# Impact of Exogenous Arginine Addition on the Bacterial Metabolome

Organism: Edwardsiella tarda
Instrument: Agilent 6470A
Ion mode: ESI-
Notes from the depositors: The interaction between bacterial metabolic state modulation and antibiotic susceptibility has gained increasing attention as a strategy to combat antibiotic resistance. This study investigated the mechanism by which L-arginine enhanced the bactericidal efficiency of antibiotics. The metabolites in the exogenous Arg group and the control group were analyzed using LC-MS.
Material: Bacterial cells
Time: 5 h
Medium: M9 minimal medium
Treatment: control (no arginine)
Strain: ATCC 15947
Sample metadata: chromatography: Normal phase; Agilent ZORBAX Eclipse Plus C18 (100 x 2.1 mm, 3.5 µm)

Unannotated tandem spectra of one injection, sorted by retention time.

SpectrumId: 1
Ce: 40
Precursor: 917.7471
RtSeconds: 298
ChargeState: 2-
peak_mz | Int.
--- | ---
131.0332 | 0.06
140.0105 | 0.38
161.0443 | 0.11
179.0548 | 0.07
182.0209 | 0.17
217.6301 | 0.14
221.0658 | 0.22
242.0428 | 0.12
383.1183 | 0.25
506.1225 | 0.08
545.1711 | 0.15
657.6961 | 0.07
668.1805 | 0.11
707.2231 | 0.12
727.2225 | 0.21
758.2399 | 0.09
758.7220 | 0.06
767.7217 | 0.29
768.2212 | 0.08
808.2488 | 0.35
808.7345 | 0.13
817.7303 | 0.66
818.2308 | 0.25
830.2316 | 0.10
858.2630 | 0.06
858.7313 | 0.17
859.2434 | 0.09
867.7384 | 1.00
868.2400 | 0.44
868.7463 | 0.06
869.2809 | 0.06
908.7403 | 0.15
909.2556 | 0.12
917.7459 | 0.82
974.2723 | 0.07
992.2914 | 0.07
//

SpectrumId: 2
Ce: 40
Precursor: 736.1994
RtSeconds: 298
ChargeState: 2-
peak_mz | Int.
--- | ---
102.0547 | 0.05
113.0234 | 0.18
117.0179 | 0.07
128.0341 | 0.59
129.0372 | 0.10
138.9999 | 0.15
146.0449 | 0.12
153.0159 | 0.10
161.0446 | 0.05
181.0105 | 0.19
195.0269 | 0.05
217.9059 | 0.28
217.9328 | 0.07
221.0668 | 0.10
225.0382 | 0.12
243.0488 | 0.15
383.1210 | 0.11
387.0913 | 0.10
405.1019 | 0.11
545.1412 | 0.48
545.6451 | 0.14
567.1652 | 0.04
576.1592 | 0.23
576.6637 | 0.06
579.3649 | 0.04
620.2449 | 0.06
626.1686 | 1.00
626.6725 | 0.27
627.1747 | 0.05
648.2355 | 0.14
664.2017 | 0.08
674.2505 | 0.11
676.1804 | 0.11
676.6807 | 0.05
718.2424 | 0.05
727.1983 | 0.05
//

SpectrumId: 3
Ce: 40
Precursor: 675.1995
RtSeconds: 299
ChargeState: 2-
peak_mz | Int.
--- | ---
99.0075 | 0.97
101.0232 | 0.31
113.0230 | 0.33
117.0182 | 0.07
119.0338 | 0.09
128.0338 | 0.06
131.0335 | 0.11
143.0339 | 0.09
161.0443 | 0.22
179.0554 | 0.14
219.0506 | 0.07
221.0660 | 0.33
263.0767 | 0.08
382.1110 | 0.07
383.1191 | 0.49
454.1322 | 0.17
463.1375 | 0.24
463.6414 | 0.06
484.1422 | 0.53
484.6446 | 0.11
515.1612 | 0.34
515.6618 | 0.08
535.1581 | 0.16
544.1639 | 0.09
545.1719 | 0.33
546.1802 | 0.05
565.1689 | 1.00
565.6714 | 0.30
594.1746 | 0.05
615.1769 | 0.15
666.1957 | 0.06
675.2001 | 0.30
707.2277 | 0.20
869.2786 | 0.08
969.2991 | 0.06
1031.3322 | 0.06
//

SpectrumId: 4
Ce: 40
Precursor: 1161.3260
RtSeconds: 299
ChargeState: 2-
peak_mz | Int.
--- | ---
161.0442 | 0.10
179.0545 | 0.08
182.0216 | 0.21
221.0657 | 0.25
242.0423 | 0.10
263.0763 | 0.06
268.0576 | 0.07
383.1193 | 0.29
506.1288 | 0.06
545.1701 | 0.17
650.1722 | 0.07
668.1840 | 0.10
707.2241 | 0.10
812.2210 | 0.07
830.2320 | 0.07
869.2798 | 0.06
992.2868 | 0.11
1010.8132 | 0.19
1011.3077 | 0.13
1051.3131 | 0.08
1051.8134 | 0.13
1052.3053 | 0.07
1060.8070 | 0.51
1061.3086 | 0.33
1061.8030 | 0.15
1101.8136 | 0.22
1102.3123 | 0.21
1110.8195 | 0.99
1111.3159 | 0.74
1111.8103 | 0.28
1151.8281 | 0.28
1152.3171 | 0.28
1152.8079 | 0.13
1154.3285 | 0.07
1161.3258 | 1.00
1316.3801 | 0.07
//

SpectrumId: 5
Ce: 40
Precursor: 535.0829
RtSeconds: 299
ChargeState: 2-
peak_mz | Int.
--- | ---
78.7474 | 0.07
78.9579 | 1.00
99.0075 | 0.10
101.0233 | 0.09
118.0500 | 0.09
128.0345 | 0.20
128.2111 | 0.06
134.0464 | 0.24
158.9249 | 0.13
219.6769 | 0.50
347.2886 | 0.07
408.0092 | 0.10
525.6071 | 0.07
535.0854 | 0.29
702.2496 | 0.07
991.2136 | 0.11
//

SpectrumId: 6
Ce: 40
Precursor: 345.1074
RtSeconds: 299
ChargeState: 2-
peak_mz | Int.
--- | ---
60.4304 | 0.14
60.5726 | 0.15
67.5939 | 0.15
128.0341 | 1.00
146.0454 | 0.29
151.3638 | 0.17
219.3975 | 0.48
219.4247 | 0.68
232.1096 | 0.27
275.0862 | 0.30
300.1067 | 0.20
303.4585 | 0.16
309.1135 | 0.70
343.1437 | 0.20
437.7296 | 0.17
604.9346 | 0.20
//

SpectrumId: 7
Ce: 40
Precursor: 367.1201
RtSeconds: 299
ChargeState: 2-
peak_mz | Int.
--- | ---
58.6490 | 0.14
64.5182 | 0.13
87.0077 | 1.00
88.6942 | 0.14
128.0343 | 0.56
138.5372 | 0.12
146.0443 | 0.16
151.7427 | 0.13
202.6783 | 0.15
450.5793 | 0.15
534.9821 | 0.15
647.2377 | 0.22
//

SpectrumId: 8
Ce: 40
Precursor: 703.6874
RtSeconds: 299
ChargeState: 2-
peak_mz | Int.
--- | ---
99.0075 | 0.41
101.0232 | 0.20
113.0229 | 0.22
128.0344 | 0.44
181.1520 | 0.16
184.0006 | 0.14
221.0664 | 0.14
224.8456 | 0.18
224.8674 | 0.23
236.0334 | 0.46
278.0413 | 0.19
313.1517 | 0.20
338.0664 | 0.42
357.1432 | 0.18
383.1253 | 0.18
522.6471 | 0.30
543.6519 | 0.98
544.1572 | 0.23
602.1483 | 0.16
653.6774 | 1.00
654.1873 | 0.33
703.6878 | 0.96
764.2093 | 0.40
//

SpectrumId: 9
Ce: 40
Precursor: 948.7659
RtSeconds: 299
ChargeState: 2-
peak_mz | Int.
--- | ---
140.0106 | 0.45
143.0661 | 0.05
161.0442 | 0.09
179.0544 | 0.05
182.0213 | 0.16
221.0665 | 0.12
242.0439 | 0.12
383.1199 | 0.20
506.1302 | 0.07
545.1722 | 0.08
668.1835 | 0.13
707.2242 | 0.07
738.7219 | 0.18
766.6954 | 0.07
767.2008 | 0.08
788.2298 | 0.08
788.7228 | 0.08
830.2374 | 0.07
839.7513 | 0.10
848.7503 | 0.58
849.2465 | 0.25
876.7316 | 0.12
889.7485 | 0.14
898.2448 | 0.08
898.7578 | 1.00
899.2596 | 0.57
899.7580 | 0.12
918.7697 | 0.05
939.7661 | 0.09
940.2567 | 0.16
948.7576 | 0.91
992.2817 | 0.08
1032.3389 | 0.07
//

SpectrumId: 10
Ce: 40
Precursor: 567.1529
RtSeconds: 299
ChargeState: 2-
peak_mz | Int.
--- | ---
78.9578 | 0.67
88.0390 | 0.02
96.9684 | 0.08
98.0230 | 0.02
111.0186 | 0.09
127.0496 | 0.03
128.0342 | 0.09
136.0385 | 0.02
150.0155 | 0.03
154.0972 | 0.02
158.9242 | 0.26
176.9345 | 0.03
181.0970 | 0.02
207.0760 | 0.02
221.4370 | 0.04
225.0871 | 0.01
242.1131 | 0.01
244.1292 | 0.02
269.0540 | 0.01
272.9562 | 0.07
274.1421 | 0.01
301.0414 | 0.05
305.0175 | 0.02
319.0523 | 0.02
323.0272 | 0.05
384.9826 | 0.04
385.1713 | 0.07
398.0980 | 0.01
402.9933 | 0.17
403.1824 | 0.04
420.0788 | 0.02
438.0900 | 0.02
546.2426 | 0.05
567.1498 | 1.00
731.3147 | 0.11
1078.8062 | 0.01
//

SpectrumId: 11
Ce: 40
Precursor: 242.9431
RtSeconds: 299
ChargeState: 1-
peak_mz | Int.
--- | ---
118.9653 | 0.16
128.9956 | 0.06
146.9598 | 0.69
174.9552 | 1.00
//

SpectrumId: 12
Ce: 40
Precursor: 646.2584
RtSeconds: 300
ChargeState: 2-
peak_mz | Int.
--- | ---
99.0076 | 0.07
100.0391 | 0.02
101.0231 | 0.04
102.0547 | 0.08
113.0235 | 0.06
124.0397 | 0.03
127.0503 | 0.05
128.0341 | 1.00
128.0702 | 0.03
145.0971 | 0.03
146.0446 | 0.19
161.0447 | 0.03
171.0756 | 0.03
189.0869 | 0.11
195.0780 | 0.02
202.0718 | 0.02
213.0868 | 0.02
221.0666 | 0.05
239.0670 | 0.04
256.1326 | 0.02
257.0784 | 0.05
260.1031 | 0.09
274.0933 | 0.02
275.0887 | 0.03
300.1205 | 0.05
371.1367 | 0.04
383.1219 | 0.05
515.1609 | 0.04
518.1876 | 0.04
545.1782 | 0.02
565.1733 | 0.02
596.1879 | 0.16
596.6881 | 0.06
629.2219 | 0.08
636.7639 | 0.03
646.2645 | 0.50
//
